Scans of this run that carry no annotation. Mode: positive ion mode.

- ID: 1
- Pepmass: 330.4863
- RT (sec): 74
MZ	rel_int
182.0315	0.134
203.8585	0.182
209.8700	0.198
212.9222	0.257
227.8823	0.567
231.8836	0.160
232.9360	0.128
237.8737	0.305
240.0698	0.187
244.8940	0.187
245.8880	0.315
247.0736	0.128
247.8817	0.198
255.8883	0.187
256.8681	0.155
261.9090	0.150
263.9009	1.000
264.0140	0.128
267.9581	0.134
269.9175	0.208
271.8749	0.150
276.8905	0.134
281.8976	0.177
282.8840	0.139
285.2153	0.128
287.9090	0.134
299.9072	0.300
308.1481	0.193

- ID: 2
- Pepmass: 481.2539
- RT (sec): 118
MZ	rel_int
232.9332	0.219
250.9060	0.136
284.8602	0.127
291.9073	0.136
310.9296	0.145
315.8611	0.184
323.8309	0.145
328.4000	0.140
331.8268	0.145
332.8858	0.123
338.3277	0.254
347.8680	0.118
363.0889	0.149
363.7999	0.162
368.8142	0.118
370.7878	0.145
372.9637	0.136
374.3072	0.127
374.8743	0.145
380.8469	0.154
397.7882	0.145
399.1370	0.154
402.4679	0.140
411.3273	0.132
437.3773	0.167
439.8604	0.132
443.7998	0.132
481.2578	1.000

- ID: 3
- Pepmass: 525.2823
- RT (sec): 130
MZ	rel_int
248.0666	0.164
273.0956	0.132
290.8845	0.132
304.8671	0.210
329.7993	0.146
333.3861	0.169
338.8673	0.137
342.8216	0.155
348.3438	0.151
355.8195	0.173
358.9648	0.169
367.1390	0.132
374.8743	0.251
388.8000	0.178
397.8645	0.151
403.7990	0.132
408.4880	0.169
408.8938	0.205
412.8623	0.155
417.8300	0.164
418.4327	0.155
427.3435	0.132
439.7669	0.137
456.8126	0.219
463.8013	0.228
479.7651	0.137
510.8446	0.201
525.2805	1.000

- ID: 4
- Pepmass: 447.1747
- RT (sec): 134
MZ	rel_int
251.0171	0.129
263.9143	0.125
269.0967	0.147
287.1071	0.134
292.9320	0.129
315.3401	0.159
316.8362	0.121
318.1615	0.164
319.6564	0.138
324.3004	0.138
325.8520	0.228
326.8078	0.237
333.8635	0.185
341.4185	0.138
341.8662	0.138
343.8561	0.138
349.8564	0.159
354.8221	0.125
357.8545	0.151
360.3792	0.159
361.3480	0.159
405.9153	0.142
413.3467	0.134
414.8563	0.224
419.1548	0.147
420.8272	0.121
429.1640	0.125
447.1755	1.000

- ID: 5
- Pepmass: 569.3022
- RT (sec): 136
MZ	rel_int
249.9980	0.082
298.0383	0.080
310.9032	0.113
317.9718	0.118
391.1162	0.099
396.4036	0.102
400.1438	0.082
420.3225	0.085
425.7768	0.088
428.8471	0.088
436.9583	0.107
443.9800	0.121
444.7673	0.085
445.0093	0.093
448.8553	0.129
450.9187	0.093
452.0971	0.088
457.8024	0.093
458.4627	0.088
458.8040	0.148
467.4464	0.104
469.7509	0.085
494.2686	0.085
511.4358	0.088
522.7858	0.110
527.5921	0.093
541.7569	0.099
569.3066	1.000

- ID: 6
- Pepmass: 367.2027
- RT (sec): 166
MZ	rel_int
184.9415	0.160
194.9029	0.151
229.0932	0.126
231.1078	0.131
232.9236	0.199
233.8292	0.170
235.1177	0.141
250.8757	0.146
257.0113	0.146
261.9401	0.117
268.8981	0.146
269.0863	0.126
271.1817	0.155
275.8626	0.136
277.9736	0.170
279.8580	0.184
284.8387	0.131
287.9565	0.126
297.8953	0.136
301.0945	0.136
301.8361	0.126
304.3553	0.180
323.8380	0.146
326.8539	0.131
337.8706	0.228
341.2301	0.151
365.1143	0.146
367.2046	1.000

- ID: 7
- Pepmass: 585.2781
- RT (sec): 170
MZ	rel_int
225.1003	0.195
256.0720	0.275
272.8775	0.228
310.8285	0.188
320.1011	0.201
321.8256	0.262
354.2220	0.215
387.3684	0.295
390.8542	0.208
392.8293	0.201
402.8261	0.242
410.8363	0.201
423.2289	0.228
441.3592	0.242
444.8615	0.201
446.8611	0.389
449.8230	0.208
451.7991	0.275
455.2472	0.201
470.6771	0.188
488.3061	0.195
488.8415	0.215
489.8669	0.208
500.7808	0.208
502.7370	0.201
503.4805	0.242
580.3908	0.195
585.2861	1.000

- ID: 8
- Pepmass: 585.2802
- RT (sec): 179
MZ	rel_int
202.0695	0.114
221.0444	0.118
271.0768	0.137
310.8734	0.137
321.0713	0.165
335.8116	0.177
345.3166	0.125
402.4296	0.125
409.8033	0.137
410.8263	0.239
418.8340	0.114
422.3114	0.137
428.8184	0.153
446.8573	0.200
447.4601	0.125
447.8513	0.141
459.3640	0.133
464.2820	0.177
464.8525	0.165
467.8325	0.133
495.8146	0.129
500.4527	0.141
502.8150	0.133
525.4274	0.133
547.7230	0.114
579.5925	0.129
583.2699	0.173
585.2772	1.000

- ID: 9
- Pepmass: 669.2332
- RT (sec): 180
MZ	rel_int
271.0453	0.071
273.0851	0.071
322.8098	0.083
351.1812	0.127
369.1790	0.099
423.2682	0.076
453.8202	0.085
470.8293	0.073
478.5652	0.080
479.2348	0.071
484.8049	0.080
538.7461	0.160
539.7706	0.099
540.0104	0.137
542.7812	0.071
548.0065	0.080
555.6585	0.080
558.0051	0.090
578.7487	0.083
590.7567	0.094
592.0434	0.073
622.0200	1.000
623.0316	0.094
633.2341	0.083
634.2612	0.099
639.2316	0.090
667.2106	0.090
669.2381	0.476

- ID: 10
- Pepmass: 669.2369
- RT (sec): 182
MZ	rel_int
260.9300	0.059
282.9806	0.052
287.9456	0.057
331.1487	0.067
334.8543	0.062
340.8948	0.053
352.8796	0.055
369.1900	0.103
370.9721	0.053
407.2007	0.055
429.0056	0.060
469.3366	0.076
486.1814	0.062
493.3762	0.057
525.3105	0.062
551.1486	0.100
578.9021	0.074
593.9061	0.062
601.5583	0.064
622.0227	1.000
623.0125	0.065
624.0441	0.053
625.0477	0.071
633.2197	0.081
651.2401	0.055
652.2263	0.076
667.2202	0.071
669.2402	0.777

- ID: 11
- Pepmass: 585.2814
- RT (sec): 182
MZ	rel_int
290.8954	0.208
301.1277	0.235
324.3578	0.208
331.1320	0.208
332.8528	0.436
336.8492	0.275
356.9041	0.262
368.8589	0.255
369.4022	0.195
373.8383	0.215
404.8116	0.235
411.7996	0.289
428.1478	0.215
429.9700	0.215
442.5117	0.242
445.9377	0.208
456.2679	0.221
464.8577	0.201
484.2437	0.248
487.2080	0.215
488.9261	0.208
498.8283	0.215
504.9061	0.215
539.1783	0.208
539.4744	0.215
547.2607	0.208
583.2602	0.416
585.2799	1.000

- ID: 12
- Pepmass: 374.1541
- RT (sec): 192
MZ	rel_int
212.9130	0.343
229.9174	0.410
237.0669	0.224
266.9001	0.269
270.8564	0.284
272.8850	0.224
284.0862	0.224
285.6893	0.216
290.2000	0.246
292.1253	0.276
292.9263	0.224
293.0485	0.589
304.0996	0.246
309.1674	0.216
309.9525	0.269
310.1658	0.299
313.2044	0.216
316.9377	0.254
319.8502	0.261
320.0588	0.254
329.8804	0.269
331.9561	0.239
336.8667	0.485
340.2182	0.231
348.8795	0.246
352.9014	0.209
354.8769	1.000
371.1931	0.291

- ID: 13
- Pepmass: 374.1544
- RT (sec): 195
MZ	rel_int
184.0843	0.232
191.0244	0.219
194.9118	0.245
235.0919	0.232
236.8608	0.245
242.0791	0.219
243.8777	0.219
251.8966	0.285
259.8499	0.205
261.0235	0.265
262.1052	0.219
266.8532	0.212
267.9790	0.258
270.2588	0.245
270.9089	0.219
273.1766	0.252
275.0374	0.199
276.8482	0.271
284.1184	0.232
300.9839	0.199
320.8657	0.199
327.1075	0.258
331.1320	0.219
336.8754	0.199
350.9304	0.205
354.8784	1.000
355.9434	0.199
356.8784	0.735

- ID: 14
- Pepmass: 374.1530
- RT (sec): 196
MZ	rel_int
203.0997	0.597
204.0953	0.506
210.8808	0.493
211.0603	0.403
228.0556	1.000
229.9209	0.364
230.0937	0.545
263.0659	0.480
279.1198	0.714
285.9480	0.390
290.1349	0.403
292.1253	0.377
293.0551	0.649
299.9122	0.416
303.0252	0.390
314.1037	0.377
315.3629	0.493
318.8603	0.532
326.3586	0.455
327.8689	0.390
328.9108	0.468
329.9962	0.506
338.8922	0.455
349.1534	0.480
354.8728	0.624
356.8726	0.545
365.6555	0.455
369.8802	0.390

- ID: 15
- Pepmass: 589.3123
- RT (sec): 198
MZ	rel_int
195.0632	0.051
197.0179	0.048
255.0631	0.060
292.3541	0.057
302.8670	0.054
311.1320	0.049
360.8753	0.057
369.1449	0.052
375.2077	0.052
380.8719	0.069
389.8566	0.058
391.8099	0.058
403.7222	0.069
427.2720	0.052
453.4672	0.064
456.0909	0.049
457.1534	0.067
487.7710	0.054
488.1089	0.051
492.6826	0.064
496.0559	0.060
508.5423	0.052
511.7098	0.060
534.6732	0.063
542.2467	0.049
586.2721	0.112
587.2914	0.106
589.3122	1.000

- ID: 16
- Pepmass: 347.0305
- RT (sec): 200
MZ	rel_int
188.8982	0.084
206.8915	0.081
207.0933	0.073
212.8665	0.073
216.0498	0.081
222.0691	0.073
222.9870	1.000
223.9922	0.166
224.9919	0.267
234.9838	0.112
243.1117	0.070
247.8559	0.090
256.9962	0.090
262.0123	0.093
263.2003	0.070
278.9949	0.098
293.8821	0.079
296.1046	0.084
306.9116	0.081
309.2010	0.079
309.8832	0.081
322.9014	0.101
327.1498	0.124
330.0425	0.087
331.1852	0.115
334.0616	0.073
345.1685	0.079
347.0322	0.399

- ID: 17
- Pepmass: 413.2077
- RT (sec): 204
MZ	rel_int
241.0982	0.099
243.0720	0.123
250.9162	0.088
254.9104	0.090
267.8538	0.088
268.3340	0.096
271.8330	0.096
272.8745	0.096
274.9529	0.088
275.8544	0.192
308.0699	0.099
310.9035	0.110
314.8418	0.159
316.8418	0.134
319.1438	0.096
319.9643	0.093
322.8213	0.107
345.3521	0.090
352.8916	0.145
354.8665	0.096
359.2532	0.104
369.1704	0.104
370.8798	0.104
372.8878	0.162
375.2799	0.104
376.0973	0.099
381.1791	0.123
413.2045	1.000

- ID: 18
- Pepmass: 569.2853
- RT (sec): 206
MZ	rel_int
152.1025	0.041
224.0876	0.051
245.9027	0.044
274.9212	0.044
307.0638	0.050
319.0755	0.040
330.8421	0.051
331.0916	0.074
337.9761	0.044
343.1758	0.051
348.0941	0.048
385.2510	0.044
385.9771	0.041
387.1842	0.054
419.4997	0.040
420.6625	0.048
434.8481	0.044
434.9677	0.045
435.8190	0.054
444.7002	0.047
445.1483	0.045
453.1008	0.041
499.2556	0.047
506.0871	0.059
515.0173	0.047
522.2759	0.044
526.3922	0.044
569.2871	1.000

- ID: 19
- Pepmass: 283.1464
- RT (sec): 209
MZ	rel_int
172.9368	0.250
174.9798	0.169
175.9086	0.154
182.9789	0.154
198.9733	0.243
208.8833	0.177
210.0670	0.147
214.9082	0.147
215.8812	0.287
225.0907	0.213
229.0386	0.191
232.0197	0.213
233.0818	0.198
235.0493	0.191
235.9885	0.250
241.0204	0.213
247.1037	0.228
253.1020	0.323
255.0799	0.213
262.9269	0.184
263.0969	0.198
264.9925	0.169
269.9118	1.000
270.9173	0.353
271.1141	0.162
272.1169	0.177
274.0235	0.154
274.1290	0.154

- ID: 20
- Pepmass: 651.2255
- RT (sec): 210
MZ	rel_int
239.0537	0.159
293.0958	0.199
314.8423	0.159
321.1512	0.169
345.1271	0.164
351.1781	0.582
353.1551	0.184
370.9107	0.149
378.8467	0.179
386.3153	0.149
399.8379	0.164
448.1346	0.159
461.2514	0.154
473.7523	0.149
493.5887	0.184
506.1445	0.164
521.7808	0.159
523.1133	0.279
564.6050	0.229
601.6834	0.159
615.2183	0.249
622.0131	0.204
633.2159	1.000
634.2278	0.468
635.2216	0.219
647.8434	0.164
649.2084	0.209
651.2262	0.423

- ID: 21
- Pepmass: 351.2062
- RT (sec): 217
MZ	rel_int
194.8407	0.128
198.9553	0.155
212.9130	0.134
237.0374	0.134
252.8992	0.144
254.8741	0.150
257.8705	0.177
258.9003	0.171
264.0490	0.144
265.0886	0.187
266.0312	0.177
268.0521	0.128
272.8876	0.177
273.1303	0.128
277.0498	0.171
283.8713	0.225
290.3629	0.166
290.8928	0.369
295.8963	0.214
297.8954	0.155
299.8901	0.203
307.1024	0.128
320.8771	0.369
323.3828	0.166
331.1784	0.171
340.1242	0.150
349.1891	0.770
351.2038	1.000

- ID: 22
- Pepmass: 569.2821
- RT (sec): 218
MZ	rel_int
230.0721	0.108
246.1227	0.093
269.1548	0.087
292.1253	0.114
312.9901	0.093
326.8309	0.099
339.0669	0.093
340.1076	0.096
348.1179	0.096
349.1653	0.090
356.3248	0.087
375.6647	0.087
385.3261	0.087
392.8109	0.087
395.0849	0.105
419.4083	0.099
420.9894	0.102
437.5241	0.111
456.9218	0.096
464.7739	0.120
465.2267	0.093
470.3315	0.096
487.1766	0.102
490.8051	0.123
506.1158	0.099
551.2795	0.090
567.2667	1.000
569.2880	0.664

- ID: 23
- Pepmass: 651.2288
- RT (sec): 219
MZ	rel_int
241.0685	0.310
246.9535	0.241
259.0798	0.171
282.9848	0.208
296.0388	0.171
297.0942	0.267
313.8704	0.203
349.1571	0.273
351.1764	0.171
357.0173	0.193
367.1794	0.198
396.2260	0.177
463.0963	0.310
465.1890	0.203
477.7567	0.182
488.4752	0.241
514.7570	0.214
521.1200	0.214
523.1137	0.519
530.7009	0.182
533.2444	0.193
537.1357	0.583
539.7114	0.208
584.2827	0.225
593.3005	0.214
615.2089	0.289
649.2108	0.438
651.2241	1.000

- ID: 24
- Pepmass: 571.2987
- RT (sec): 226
MZ	rel_int
193.9430	0.035
244.1964	0.031
262.9211	0.033
263.9040	0.031
266.0728	0.033
306.8516	0.031
306.9633	0.034
313.0690	0.031
319.8845	0.038
345.0679	0.030
351.1813	0.047
354.1381	0.036
377.0993	0.034
398.8315	0.037
401.4328	0.038
406.9178	0.033
409.2566	0.037
423.2814	0.031
444.1492	0.034
465.4778	0.036
485.2261	0.031
489.0812	0.031
498.7857	0.031
507.7520	0.030
530.9506	0.035
550.2921	0.033
569.2863	0.195
571.2983	1.000

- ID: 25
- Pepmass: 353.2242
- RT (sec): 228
MZ	rel_int
183.0737	0.185
194.9030	0.146
200.9565	0.127
233.0306	0.146
236.8608	0.210
245.0638	0.127
256.8581	0.161
257.1093	0.127
258.9039	0.122
261.0948	0.122
269.9445	0.146
273.0957	0.132
273.8652	0.161
276.8993	0.122
284.8388	0.141
286.8866	0.249
287.1026	0.127
290.8954	0.141
291.8935	0.307
292.8994	0.146
292.9758	0.146
294.9176	0.298
311.9309	0.127
312.9201	0.302
323.1191	0.151
333.3047	0.161
341.2419	0.151
353.2224	1.000

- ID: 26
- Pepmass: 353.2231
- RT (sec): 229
MZ	rel_int
214.1053	0.069
225.0811	0.065
233.8790	0.091
245.0937	0.093
247.0767	0.079
252.8663	0.069
258.9379	0.062
259.0624	0.072
259.8294	0.089
264.8369	0.065
268.0939	0.067
269.1001	0.100
273.0851	0.065
275.0927	0.077
276.9037	0.091
292.1144	0.065
294.9138	0.136
298.8864	0.062
309.8506	0.062
311.1208	0.067
312.9337	0.069
318.8478	0.112
320.0441	0.081
325.0011	0.067
335.2236	0.069
336.2206	0.089
351.2047	0.151
353.2223	1.000

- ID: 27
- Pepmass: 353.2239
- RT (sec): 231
MZ	rel_int
174.8955	0.045
194.0052	0.048
223.8777	0.050
234.8930	0.060
239.0533	0.045
244.8783	0.093
248.0064	0.081
252.9362	0.056
254.8595	0.045
256.8581	0.043
269.0893	0.051
270.1016	0.048
272.8901	0.074
276.1487	0.051
281.0537	0.056
282.8412	0.046
289.1802	0.064
290.8954	0.063
294.9196	0.137
302.0466	0.055
302.9003	0.048
312.9155	0.078
314.0172	0.046
329.8804	0.045
336.9223	0.046
337.8707	0.064
351.1951	0.063
353.2227	1.000

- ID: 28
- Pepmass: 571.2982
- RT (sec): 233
MZ	rel_int
210.0855	0.029
253.9038	0.028
259.0752	0.029
272.1379	0.031
292.8885	0.030
302.0466	0.031
302.1574	0.031
302.3237	0.036
325.8291	0.033
339.1060	0.035
349.1653	0.036
353.8143	0.034
380.7226	0.043
391.7595	0.029
393.9960	0.029
441.2119	0.034
441.7745	0.033
443.1741	0.047
445.7762	0.036
452.0160	0.029
463.4583	0.033
468.8174	0.029
469.8201	0.033
477.7846	0.033
510.6577	0.033
550.4417	0.031
569.2838	0.158
571.2997	1.000

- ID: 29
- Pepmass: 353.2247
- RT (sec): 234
MZ	rel_int
206.0489	0.188
209.0888	0.271
211.0660	0.188
212.9595	0.226
218.0973	0.195
229.0772	0.203
232.0939	0.256
249.0717	0.195
251.0677	0.188
252.0889	0.248
253.9038	0.218
258.9243	0.271
261.0227	0.195
269.9131	0.286
270.9824	0.248
273.1569	0.241
276.9108	0.331
282.1020	0.203
294.9144	0.496
299.0738	0.241
300.8955	0.203
307.1755	0.211
311.8674	0.256
312.0885	0.211
329.8804	0.526
335.2161	0.203
351.1985	0.301
353.2248	1.000

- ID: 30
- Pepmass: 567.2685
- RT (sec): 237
MZ	rel_int
271.0978	0.100
280.1994	0.103
284.0325	0.097
296.8511	0.107
313.9381	0.097
354.7022	0.110
367.1758	0.097
371.8444	0.140
380.0264	0.103
382.8775	0.103
393.1234	0.123
397.9028	0.110
405.2254	0.163
412.2718	0.123
430.8470	0.140
435.4332	0.113
438.7116	0.120
438.8585	0.097
443.1750	0.340
444.1761	0.213
446.4899	0.110
450.2288	0.120
457.1938	0.143
492.3008	0.097
531.1269	0.113
537.4775	0.120
565.3161	0.103
567.2714	1.000

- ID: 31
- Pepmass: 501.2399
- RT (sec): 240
MZ	rel_int
224.0876	0.263
266.1040	0.223
266.1768	0.270
267.1657	0.250
290.1241	0.236
290.7867	0.216
292.1035	0.236
303.1333	0.209
321.1627	0.216
321.8256	0.223
323.0125	0.243
324.8632	0.250
326.8655	0.243
328.0305	0.223
344.8193	0.338
352.8198	0.230
361.2754	0.263
365.9553	0.216
366.0529	0.297
374.8498	0.250
392.8096	0.446
413.1654	0.209
420.8456	0.209
440.3421	0.216
448.4586	0.216
464.4881	0.324
499.1796	0.284
501.2440	1.000

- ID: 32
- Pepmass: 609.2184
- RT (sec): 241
MZ	rel_int
252.0686	0.108
273.1484	0.114
282.9761	0.111
291.1534	0.136
300.9892	0.191
309.1650	0.219
322.8786	0.117
365.9675	0.096
374.8004	0.117
381.3324	0.108
397.4452	0.099
434.4096	0.102
448.8017	0.130
464.7629	0.123
479.4582	0.123
483.5146	0.120
496.0134	0.096
506.7471	0.111
528.1049	0.105
534.0737	0.108
535.6708	0.096
548.2007	0.105
548.7381	0.105
591.2048	1.000
592.2131	0.321
593.1983	0.179
607.1877	0.133
609.2161	0.525

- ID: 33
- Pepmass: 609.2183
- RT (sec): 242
MZ	rel_int
223.0487	0.098
228.0749	0.121
254.9919	0.105
264.9734	0.095
282.9754	0.226
289.0176	0.118
290.9825	0.134
291.1678	0.102
300.9834	0.118
311.0646	0.095
327.0269	0.098
327.1725	0.102
376.4188	0.095
394.1225	0.095
404.0938	0.105
424.3313	0.108
443.1020	0.105
491.2971	0.115
524.0548	0.125
548.7679	0.108
567.0463	0.102
570.7714	0.118
591.2055	1.000
592.2053	0.561
593.1996	0.157
601.7930	0.125
607.3572	0.243
609.2142	0.482

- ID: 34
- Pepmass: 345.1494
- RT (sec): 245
MZ	rel_int
198.9463	0.277
203.9951	0.532
205.1257	0.468
209.9562	0.745
211.0568	0.468
217.1099	0.426
226.9884	0.511
236.8707	0.596
237.0179	0.702
238.0986	0.638
242.0990	0.851
244.8443	0.532
246.1027	0.489
260.9095	0.702
261.9608	0.511
274.9741	0.426
277.1241	0.340
278.9630	0.404
282.9163	0.404
290.8895	0.724
291.1565	0.638
291.2326	1.000
301.8362	0.426
303.1111	0.362
304.9674	0.489
322.3290	0.766
324.0251	0.447
324.2775	0.702

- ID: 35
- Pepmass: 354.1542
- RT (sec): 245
MZ	rel_int
200.1316	0.226
206.8732	0.177
213.0619	0.213
217.1945	0.384
219.0455	0.287
221.0728	0.177
223.0868	0.232
225.1194	0.195
228.0580	0.274
261.0227	0.329
264.1306	0.390
274.9212	0.189
276.9248	0.335
280.8721	0.201
285.3555	0.183
289.8961	0.177
293.0455	1.000
294.9129	0.408
295.1840	0.183
300.8955	0.177
311.0617	0.695
312.9278	0.281
313.2126	0.177
321.0561	0.232
322.0658	0.219
328.2130	0.189
336.9200	0.287
345.1563	0.628

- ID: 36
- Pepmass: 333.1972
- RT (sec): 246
MZ	rel_int
225.8469	0.136
232.9236	0.118
244.1864	0.125
250.9383	0.093
254.8697	0.125
258.9075	0.115
259.1209	0.122
260.9046	0.122
261.0742	0.111
264.1682	0.122
269.9131	0.143
270.9719	0.108
276.9002	0.469
282.8948	0.118
294.9103	0.265
295.9189	0.115
297.1569	0.108
299.9012	0.133
300.9951	0.100
301.9026	0.125
306.8628	0.097
308.8985	0.125
312.9302	0.194
313.1593	0.093
315.1882	0.251
317.1881	0.125
331.1869	0.118
333.2020	1.000

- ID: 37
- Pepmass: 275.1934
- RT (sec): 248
MZ	rel_int
158.1123	0.084
171.0391	0.090
198.9268	0.625
206.8732	0.077
209.9469	0.084
212.9130	0.177
216.1904	0.084
216.9364	0.418
217.9373	0.130
218.9328	0.114
220.1261	0.077
230.9238	0.114
234.9460	1.000
235.9444	0.258
236.9412	0.144
239.1720	0.067
239.9514	0.053
250.8051	0.064
252.9579	0.261
253.9489	0.077
255.0835	0.110
258.9515	0.087
261.9195	0.124
265.1586	0.080
267.0095	0.060
269.9131	0.134
272.8745	0.090
273.1484	0.137

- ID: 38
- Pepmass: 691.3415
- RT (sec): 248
MZ	rel_int
228.1231	0.078
246.0227	0.086
255.1039	0.078
283.8714	0.096
285.1724	0.073
297.1257	0.073
323.0848	0.081
332.3744	0.081
361.1504	0.078
400.3735	0.084
425.7901	0.099
441.2388	0.076
463.1153	0.101
464.7904	0.089
467.9291	0.073
487.7640	0.096
503.1660	0.086
504.7831	0.089
529.2905	0.091
536.4436	0.132
540.7190	0.076
545.7855	0.086
548.2305	0.076
561.2776	0.076
631.0546	0.091
654.9443	0.081
688.9016	0.415
691.3458	1.000

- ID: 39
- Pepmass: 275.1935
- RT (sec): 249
MZ	rel_int
177.0858	0.092
179.0338	0.060
182.9272	0.120
198.9268	0.594
199.9276	0.108
200.9474	0.116
202.9404	0.124
208.9270	0.072
209.9285	0.068
212.9689	0.112
216.9350	0.450
217.9373	0.215
218.9360	0.068
220.1355	0.131
231.1369	0.096
233.0890	0.088
234.9460	1.000
235.9438	0.395
236.9492	0.275
249.0918	0.064
251.9067	0.120
252.9613	0.522
254.9613	0.096
257.9679	0.072
258.9465	0.088
266.0520	0.096
273.1484	0.064
275.1961	0.108

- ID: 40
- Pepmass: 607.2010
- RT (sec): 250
MZ	rel_int
246.9635	0.154
252.0889	0.231
255.0631	0.176
264.9782	0.159
284.1292	0.181
307.1398	0.192
325.0241	0.176
325.1572	0.203
334.1898	0.165
343.1800	0.478
358.1924	0.181
363.8973	0.154
365.1874	0.170
372.1764	0.220
383.9510	0.159
387.8203	0.203
401.1136	0.181
415.7350	0.203
416.9836	0.154
426.0006	0.176
435.8590	0.176
437.3508	0.159
463.9799	0.209
472.5461	0.198
504.1674	0.176
505.1699	0.368
591.2062	0.363
607.1952	1.000

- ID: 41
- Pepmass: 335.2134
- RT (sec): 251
MZ	rel_int
195.0543	0.292
205.0618	0.201
221.0065	0.208
236.9197	0.181
240.9894	0.188
258.8951	0.667
259.8894	0.347
260.8925	0.236
261.9169	0.271
266.0936	0.181
268.9041	0.174
274.9058	0.181
276.8989	0.472
288.8009	0.188
289.0826	0.201
290.8955	0.194
291.8857	0.208
294.9145	1.000
295.9206	0.389
299.9684	0.236
309.2011	0.236
312.9219	0.833
317.2108	0.382
317.9379	0.389
318.9275	0.257
328.0421	0.208
331.2249	0.326
335.2133	0.799

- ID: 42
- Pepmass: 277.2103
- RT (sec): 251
MZ	rel_int
172.1162	0.062
180.0845	0.074
180.9238	0.053
198.9253	0.458
200.9203	0.053
208.9229	0.053
212.9689	0.064
215.0017	0.053
216.9315	0.234
217.9470	0.055
218.9398	0.055
228.0172	0.067
234.9466	1.000
235.9441	0.191
236.9492	0.072
243.9228	0.100
248.9282	0.057
249.1019	0.076
251.9573	0.057
252.9609	0.315
254.9536	0.069
258.9292	0.053
260.9260	0.076
261.1257	0.053
266.9886	0.062
268.9400	0.057
274.9741	0.055
277.2090	0.122

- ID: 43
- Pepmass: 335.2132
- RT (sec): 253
MZ	rel_int
177.9012	0.228
204.8701	0.193
225.0047	0.199
227.0819	0.175
235.9297	0.211
236.0473	0.158
251.0861	0.164
252.8384	0.164
254.9162	0.146
255.8680	0.193
258.8949	0.521
259.9251	0.187
268.9296	0.187
271.0930	0.164
272.9483	0.164
276.9042	0.672
286.8974	0.187
294.9129	1.000
295.9057	0.193
296.8888	0.193
299.2061	0.158
305.9144	0.158
312.9198	0.900
313.9243	0.310
316.9044	0.211
317.2022	0.339
318.1994	0.281
335.2118	0.491

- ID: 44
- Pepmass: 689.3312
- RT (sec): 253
MZ	rel_int
159.0193	0.066
248.1169	0.089
259.0593	0.058
311.1096	0.060
313.8252	0.064
330.1468	0.086
345.1508	0.123
353.6549	0.058
365.1476	0.072
371.8813	0.072
401.2541	0.072
420.8195	0.086
457.3171	0.089
464.8179	0.068
474.5714	0.076
481.5822	0.074
506.5750	0.058
521.4751	0.068
527.2824	0.150
528.2756	0.123
529.2920	0.185
530.2806	0.082
535.2926	0.066
593.0832	0.080
650.0594	0.060
671.8057	0.070
681.9222	0.066
689.3340	1.000

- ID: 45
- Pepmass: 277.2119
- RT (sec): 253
MZ	rel_int
150.9256	0.128
168.0344	0.045
180.9152	0.119
182.9185	0.083
194.9742	0.098
197.0000	0.068
198.9293	0.155
200.9203	0.054
205.0375	0.113
208.9235	0.122
216.9335	0.193
233.9188	0.098
234.9486	1.000
236.9492	0.068
239.9515	0.054
240.2478	0.092
241.1973	0.062
243.9275	0.092
252.9571	0.485
253.0689	0.122
254.0461	0.086
254.9613	0.125
258.9540	0.074
259.8089	0.060
260.8683	0.098
260.9609	0.062
264.7954	0.048
270.0598	0.048

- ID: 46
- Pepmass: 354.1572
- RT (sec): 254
MZ	rel_int
156.0271	0.087
191.0245	0.116
217.0343	0.089
219.0473	0.806
228.0504	0.423
238.0298	0.097
243.0938	0.123
255.1304	0.087
259.1064	0.091
261.0319	0.118
264.1271	0.882
265.1316	0.150
271.1059	0.129
272.1205	0.250
275.0363	0.163
291.0368	0.125
291.1604	0.237
293.0476	0.761
294.0524	0.216
294.9064	0.085
309.1730	0.226
311.0576	0.391
312.9247	0.099
321.0448	0.120
336.1421	0.123
345.1499	1.000
345.6546	0.220
346.1589	0.118

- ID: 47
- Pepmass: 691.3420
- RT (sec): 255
MZ	rel_int
249.0415	0.007
259.0879	0.012
264.1264	0.023
272.0538	0.008
291.1614	0.013
304.8450	0.007
345.1530	0.094
346.1384	0.011
346.6835	0.008
347.1477	0.017
354.1654	0.020
413.7747	0.008
435.1140	0.007
450.3135	0.008
472.7401	0.008
501.4659	0.008
528.3036	0.007
529.2921	0.119
530.2952	0.054
531.2903	0.015
544.2328	0.008
563.9388	0.008
617.8423	0.007
670.3526	0.007
688.3193	0.021
688.8464	0.018
689.3353	0.039
691.3413	1.000

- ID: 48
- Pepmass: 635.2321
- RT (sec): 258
MZ	rel_int
182.9941	0.109
242.1189	0.082
264.9655	0.128
282.9828	0.120
304.0955	0.088
317.1695	0.128
333.1719	0.098
335.1841	0.375
336.1796	0.106
353.1904	0.176
367.1636	0.122
419.1082	0.109
431.2532	0.101
434.4627	0.088
450.1477	0.088
462.4297	0.098
470.0689	0.114
489.1771	0.101
490.3086	0.093
492.1452	0.106
523.2234	0.085
541.0303	0.090
599.2042	0.146
603.2169	0.088
617.2200	1.000
618.2215	0.346
619.2191	0.101
635.2314	0.888

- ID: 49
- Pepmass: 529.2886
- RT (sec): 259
MZ	rel_int
209.0612	0.062
216.0405	0.081
260.0761	0.094
261.8989	0.070
273.1063	0.066
284.1292	0.079
312.8323	0.075
318.8251	0.066
325.9442	0.068
333.1535	0.079
343.0579	0.064
343.2114	0.092
362.1726	0.096
363.2531	0.103
368.9246	0.066
383.1520	0.062
393.7809	0.062
394.4517	0.073
440.3287	0.077
441.8683	0.085
444.1002	0.075
451.9754	0.103
461.2379	0.064
466.8129	0.066
467.2612	0.113
511.2198	0.068
527.2781	0.141
529.2874	1.000

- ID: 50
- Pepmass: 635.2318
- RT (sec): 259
MZ	rel_int
246.9535	0.067
264.9657	0.110
277.2196	0.065
282.9769	0.065
284.0755	0.057
300.9836	0.082
317.1630	0.144
330.1121	0.051
334.1666	0.064
335.1826	0.192
337.8708	0.062
351.1813	0.080
352.8318	0.057
370.3095	0.070
381.8429	0.052
409.2328	0.051
442.7532	0.054
446.8697	0.082
461.8130	0.101
483.7249	0.060
499.7543	0.052
516.0161	0.060
525.1353	0.052
557.2025	0.073
568.7137	0.057
617.2231	1.000
618.2252	0.135
635.2294	0.263

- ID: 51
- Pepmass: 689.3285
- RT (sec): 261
MZ	rel_int
255.9904	0.033
272.1206	0.040
284.7313	0.029
292.9462	0.027
347.0753	0.026
353.1487	0.052
354.0182	0.031
366.1695	0.026
382.2915	0.032
410.1390	0.029
421.1027	0.022
454.8122	0.024
456.7856	0.023
472.2274	0.024
491.9190	0.024
500.7809	0.025
503.1751	0.034
505.8292	0.022
527.2781	0.130
528.2859	0.049
555.7188	0.022
582.3430	0.022
586.9915	0.027
590.0908	0.025
593.4093	0.025
596.0054	0.043
651.1326	0.023
689.3278	1.000

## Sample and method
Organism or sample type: Cyanobacteria
Instrument: microTOF LC
Preparation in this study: Crude extracts and 75% and 100% MeOH fractions after C8 chromatography; analysed by LC-MS on a microTOF LC instrument.
Run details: method: microTOF LC; setting: freshwater; material: culture extract
Study: Freshwater Cyanobacteria Crudes and Fractions University of Hawaii at Manoa
